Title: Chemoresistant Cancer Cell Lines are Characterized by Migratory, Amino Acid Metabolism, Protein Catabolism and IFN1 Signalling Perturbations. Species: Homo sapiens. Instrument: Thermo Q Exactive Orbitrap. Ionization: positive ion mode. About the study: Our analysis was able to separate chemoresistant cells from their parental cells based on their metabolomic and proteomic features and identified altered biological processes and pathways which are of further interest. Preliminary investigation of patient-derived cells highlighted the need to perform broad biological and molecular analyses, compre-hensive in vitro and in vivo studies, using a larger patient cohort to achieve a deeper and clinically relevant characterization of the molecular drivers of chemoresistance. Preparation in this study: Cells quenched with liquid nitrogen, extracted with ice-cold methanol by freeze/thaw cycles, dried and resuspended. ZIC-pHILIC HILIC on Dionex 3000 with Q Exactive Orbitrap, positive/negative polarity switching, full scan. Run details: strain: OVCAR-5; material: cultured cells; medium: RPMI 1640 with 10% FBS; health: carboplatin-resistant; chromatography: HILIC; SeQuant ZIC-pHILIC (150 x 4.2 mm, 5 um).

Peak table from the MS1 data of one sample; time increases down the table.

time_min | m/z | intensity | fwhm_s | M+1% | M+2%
4.07 | 530.4230 | 1.9e6 | 19 | 37 | -
4.07 | 411.3300 | 9.4e5 | 20 | - | -
4.07 | 312.1259 | 9.3e5 | 16 | - | -
4.07 | 309.1638 | 6.8e5 | 8 | - | -
4.08 | 551.4522 | 6.6e5 | 11 | - | -
4.10 | 186.1571 | 1.4e6 | 16 | - | -
4.10 | 450.3215 | 7.4e5 | 11 | - | -
4.10 | 461.6836 | 7.1e5 | 17 | - | -
4.11 | 410.3261 | 2.7e6 | 20 | - | -
4.11 | 591.4412 | 9.4e5 | 38 | - | -
4.11 | 541.4277 | 7.2e5 | 23 | - | -
4.11 | 347.0825 | 6.0e5 | 5 | - | -
4.13 | 435.2895 | 7.5e5 | 8 | - | -
4.14 | 413.3066 | 3.2e6 | 9 | 28 | -
4.14 | 429.3378 | 1.4e6 | 7 | - | -
4.14 | 432.2804 | 1.4e6 | 12 | - | -
4.14 | 523.4180 | 1.3e6 | 16 | 44 | -
4.14 | 503.7138 | 1.0e6 | 63 | - | -
4.14 | 476.3060 | 7.8e5 | 17 | - | -
4.16 | 149.1326 | 2.2e6 | 17 | - | -
4.16 | 371.0484 | 1.0e6 | 9 | - | -
4.16 | 357.2794 | 6.7e5 | 24 | - | -
4.16 | 447.3471 | 6.5e5 | 7 | - | -
4.16 | 405.3198 | 5.7e5 | 10 | - | -
4.16 | 617.2463 | 5.7e5 | 9 | - | -
4.16 | 215.0355 | 5.4e5 | 37 | - | -
4.17 | 448.3443 | 2.1e6 | 9 | 39 | -
4.17 | 416.7790 | 1.7e6 | 54 | - | -
4.17 | 374.7492 | 1.3e6 | 34 | - | -
4.17 | 412.3104 | 8.2e5 | 9 | - | -
4.17 | 419.7729 | 6.1e5 | 44 | - | -
4.17 | 389.3167 | 5.3e5 | 10 | - | -
4.19 | 563.4094 | 1.0e6 | 17 | - | -
4.19 | 584.4700 | 6.8e5 | 24 | - | -
4.22 | 370.7530 | 1.0e6 | 65 | - | -
4.22 | 467.2350 | 6.6e5 | 8 | - | -
4.23 | 145.0021 | 7.6e5 | 12 | - | -
4.23 | 192.1021 | 6.9e5 | 14 | - | -
4.23 | 533.3254 | 5.5e5 | 6 | - | -
4.26 | 388.2536 | 1.3e6 | 12 | - | -
